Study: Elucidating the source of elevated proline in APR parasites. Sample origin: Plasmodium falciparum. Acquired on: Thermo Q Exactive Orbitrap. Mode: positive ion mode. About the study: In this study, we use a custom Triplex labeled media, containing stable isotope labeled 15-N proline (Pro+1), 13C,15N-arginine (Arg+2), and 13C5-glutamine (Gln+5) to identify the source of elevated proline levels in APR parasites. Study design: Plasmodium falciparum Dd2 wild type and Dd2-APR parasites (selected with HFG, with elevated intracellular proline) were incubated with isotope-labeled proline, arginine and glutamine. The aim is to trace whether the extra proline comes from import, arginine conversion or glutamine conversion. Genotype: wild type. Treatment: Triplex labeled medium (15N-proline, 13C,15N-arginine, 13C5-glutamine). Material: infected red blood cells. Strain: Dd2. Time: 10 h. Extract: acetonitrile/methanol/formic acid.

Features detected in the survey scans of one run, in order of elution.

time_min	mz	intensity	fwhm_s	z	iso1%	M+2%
1.55	82.053	4.0e5	2	-	-	-
1.55	159.324	3.7e5	5	-	-	-
1.55	123.079	3.4e5	3	1	15	-
1.55	682.364	3.0e5	7	-	-	-
1.55	554.176	2.7e5	4	-	-	-
1.55	419.316	1.9e5	8	1	31	-
1.55	337.024	1.7e5	5	-	-	-
1.55	393.087	1.5e5	6	-	-	-
1.56	718.341	3.0e5	5	1	47	43
1.56	678.333	2.1e5	5	1	44	-
1.56	701.314	3.4e5	5	-	-	-
1.56	297.083	2.7e5	5	-	-	-
1.56	539.257	1.7e5	6	1	41	-
1.56	710.396	1.1e5	7	-	-	-
1.57	659.288	6.5e5	10	-	-	-
1.57	72.814	6.4e5	4	-	-	-
1.57	223.064	5.1e5	6	-	-	-
1.57	445.121	3.6e5	6	1	37	26
1.57	548.302	2.2e5	6	-	-	-
1.57	635.522	1.7e5	5	-	-	-
1.57	329.160	1.6e5	4	-	-	-
1.57	600.508	1.3e5	4	-	-	-
1.57	680.348	1.3e5	5	1	65	-
1.57	167.034	1.2e5	8	-	-	-
1.57	149.045	1.1e5	4	-	-	-
1.57	429.373	3.0e5	8	1	37	-
1.58	172.116	1.6e5	8	-	-	-
1.58	392.288	1.6e5	13	-	-	-
1.58	525.179	1.3e5	2	-	-	-
1.58	421.285	4.7e5	5	-	-	-
1.58	653.536	4.2e5	6	1	46	-
1.58	660.291	2.3e5	10	-	-	-
1.58	403.233	2.0e5	4	-	-	-
1.58	675.517	1.8e5	5	-	-	-
1.58	420.332	1.7e5	3	-	-	-
1.58	702.317	1.4e5	6	-	-	-
1.58	705.328	1.3e5	3	-	-	-
1.58	629.554	1.3e5	3	-	-	-
1.58	549.305	1.1e5	3	-	-	-
1.59	637.350	1.9e5	2	-	-	-
1.59	525.169	1.6e5	1	-	-	-
1.59	531.445	1.2e5	8	-	-	-
1.60	116.053	1.1e5	7	-	-	-
1.60	353.342	1.1e5	5	-	-	-
1.60	604.406	1.4e5	6	-	-	-
1.61	251.047	1.7e5	4	-	-	-
1.61	313.144	1.2e5	3	-	-	-
1.61	205.086	2.1e5	6	-	-	-
1.61	105.034	1.9e5	5	-	-	-
1.61	311.295	1.9e5	5	-	-	-
1.61	479.142	1.1e5	3	-	-	-
1.62	279.160	4.3e5	6	-	-	-
1.62	123.081	2.3e5	2	-	-	-
1.62	199.170	2.1e5	9	-	-	-
1.62	171.138	2.1e5	10	-	-	-
1.62	343.155	2.0e5	3	-	-	-
1.62	381.337	1.4e5	8	-	-	-
1.62	283.264	1.2e5	6	-	-	-
1.62	353.305	1.4e5	6	-	-	-
1.63	397.332	1.3e5	7	-	-	-
1.64	229.144	4.0e5	11	-	-	-
1.64	528.427	3.6e5	7	1	38	-
1.64	269.248	3.3e5	5	-	-	-
1.64	365.223	2.0e5	5	-	-	-
1.64	111.117	1.9e5	10	-	-	-
1.64	481.315	1.5e5	5	-	-	-
1.64	315.123	1.5e5	3	-	-	-
1.64	413.291	1.5e5	4	-	-	-
1.64	637.262	1.1e5	2	-	-	-
1.64	544.422	1.1e5	6	-	-	-
1.64	149.060	7.0e5	5	-	-	-
1.64	643.528	6.8e5	3	1	45	-
1.64	463.379	5.5e5	7	-	-	-
1.64	645.544	3.8e5	3	1	48	-
1.64	502.411	3.3e5	8	-	-	-
1.64	493.390	2.9e5	6	1	29	-
1.64	530.443	2.6e5	8	-	-	-
1.64	311.258	2.2e5	7	-	-	-
1.64	281.248	2.1e5	8	-	-	-
1.64	495.406	2.1e5	7	-	-	-
1.64	441.322	2.0e5	5	-	-	-
1.64	325.274	1.7e5	9	-	-	-
1.64	255.232	1.7e5	7	-	-	-
1.64	491.374	1.5e5	7	-	-	-
1.64	453.358	1.4e5	6	-	-	-
1.64	358.202	1.4e5	5	-	-	-
1.64	327.253	1.4e5	9	-	-	-
1.64	439.343	1.3e5	5	-	-	-
1.64	363.290	1.2e5	10	-	-	-
1.64	381.301	1.2e5	7	-	-	-
1.64	259.206	1.1e5	5	-	-	-
1.64	540.448	1.1e5	2	-	-	-
1.64	309.279	1.1e5	6	-	-	-
1.65	385.347	6.4e5	4	1	31	-
1.65	613.561	3.6e5	3	1	23	-
1.65	467.374	2.9e5	5	-	-	-
1.65	641.513	2.8e5	3	1	47	-
1.65	611.545	1.8e5	4	-	-	-
1.65	335.258	1.7e5	7	-	-	-
1.65	75.926	1.6e5	5	-	-	-
